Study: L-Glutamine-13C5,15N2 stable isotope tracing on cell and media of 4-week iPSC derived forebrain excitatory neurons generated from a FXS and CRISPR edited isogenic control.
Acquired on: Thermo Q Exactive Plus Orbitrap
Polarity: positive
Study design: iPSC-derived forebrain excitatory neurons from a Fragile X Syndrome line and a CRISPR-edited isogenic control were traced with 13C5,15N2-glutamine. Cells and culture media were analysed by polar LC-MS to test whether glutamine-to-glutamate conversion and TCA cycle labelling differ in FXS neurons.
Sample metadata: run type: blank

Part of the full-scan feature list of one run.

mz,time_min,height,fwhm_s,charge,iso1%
137.096,2.23,8.3e4,23,-,-
246.170,2.23,8.2e4,17,-,-
184.133,2.23,7.8e4,87,-,-
139.112,2.23,6.5e4,13,-,-
290.269,2.23,6.5e4,9,-,-
372.259,2.26,4.2e5,9,-,-
97.065,2.26,2.2e5,17,-,-
214.144,2.26,1.8e5,14,-,-
95.086,2.26,1.4e5,22,-,-
366.148,2.26,1.3e5,10,-,-
155.107,2.26,1.1e5,25,-,-
101.060,2.26,1.0e5,36,-,-
550.628,2.26,9.1e4,19,-,-
306.191,2.26,8.0e4,9,-,-
446.296,2.26,7.5e4,9,-,-
139.075,2.26,7.3e4,23,-,-
466.200,2.26,6.7e4,6,-,-
332.206,2.26,6.6e4,12,-,-
532.439,2.26,6.0e4,13,-,-
239.106,2.28,2.5e5,7,-,-
186.112,2.28,2.2e5,12,-,-
353.047,2.28,1.5e5,7,-,-
311.206,2.28,1.4e5,6,-,-
268.104,2.28,9.9e4,20,-,-
490.243,2.28,9.8e4,19,-,-
286.165,2.28,6.8e4,6,-,-
128.144,2.28,6.3e4,90,-,-
83.086,2.28,6.3e4,65,-,-
360.201,2.31,6.0e5,9,1,19
328.233,2.31,2.0e5,9,-,-
273.091,2.31,1.8e5,16,-,-
402.270,2.31,1.5e5,9,-,-
331.108,2.31,1.3e5,7,-,-
230.175,2.31,1.2e5,20,-,-
230.248,2.31,1.1e5,9,-,-
352.233,2.31,1.1e5,14,-,-
520.333,2.31,5.7e4,6,-,-
110.097,2.31,4.6e4,10,-,-
151.112,2.31,4.4e4,7,-,-
358.243,2.33,3.0e5,9,-,-
209.138,2.33,1.7e5,12,-,-
476.306,2.33,1.1e5,7,-,-
258.112,2.33,7.8e4,6,-,-
179.118,2.33,5.7e4,20,-,-
208.170,2.33,4.9e4,22,-,-
244.191,2.36,9.0e5,9,1,14
193.143,2.36,3.3e5,12,-,-
432.280,2.36,2.1e5,9,-,-
266.172,2.36,1.5e5,6,-,-
289.248,2.36,1.3e5,6,-,-
190.090,2.36,1.1e5,7,-,-
198.185,2.36,8.9e4,7,-,-
117.091,2.36,8.0e4,14,-,-
75.058,2.36,6.5e4,7,-,-
186.149,2.36,5.7e4,9,-,-
209.128,2.36,5.4e4,10,-,-
182.093,2.36,5.1e4,10,-,-
165.031,2.38,4.4e5,10,-,-
128.954,2.38,4.1e5,13,-,-
417.154,2.38,3.4e5,9,1,25
388.254,2.38,3.1e5,9,-,-
314.217,2.38,2.7e5,9,-,-
224.128,2.38,2.2e5,10,-,-
297.191,2.38,1.7e5,9,-,-
206.058,2.38,1.5e5,7,-,-
182.058,2.38,1.4e5,7,-,-
439.136,2.38,1.2e5,7,-,-
251.139,2.38,1.0e5,10,-,-
462.212,2.40,4.5e5,10,1,25
434.181,2.40,2.4e5,9,-,-
408.160,2.40,1.9e5,9,-,-
200.128,2.40,1.9e5,15,-,-
327.201,2.40,1.0e5,6,-,-
165.112,2.40,8.8e4,6,-,-
405.199,2.40,6.0e4,17,-,-
344.228,2.43,4.5e5,9,-,-
253.164,2.43,1.3e5,9,-,-
285.123,2.43,7.5e4,7,-,-
300.202,2.45,5.7e5,7,-,-
691.186,2.45,5.3e5,6,-,-
283.175,2.45,5.3e5,6,-,-
184.060,2.45,3.0e5,7,-,-
396.158,2.45,2.4e5,7,-,-
212.164,2.45,1.7e5,9,-,-
187.144,2.45,1.4e5,25,-,-
317.149,2.45,1.4e5,10,-,-
144.081,2.45,1.3e5,12,-,-
216.159,2.45,1.1e5,12,-,-
274.165,2.45,9.7e4,9,-,-
239.139,2.48,8.1e5,9,1,13
240.123,2.48,6.9e5,6,-,-
261.069,2.48,5.9e5,6,-,-
283.165,2.48,5.7e5,7,1,17
550.162,2.48,5.5e5,4,-,-
265.129,2.48,5.5e5,7,-,-
259.107,2.48,5.4e5,7,-,-
232.097,2.48,5.4e5,7,-,-
500.185,2.48,4.4e5,4,-,-
208.046,2.48,4.0e5,4,-,-
478.162,2.48,3.7e5,6,-,-
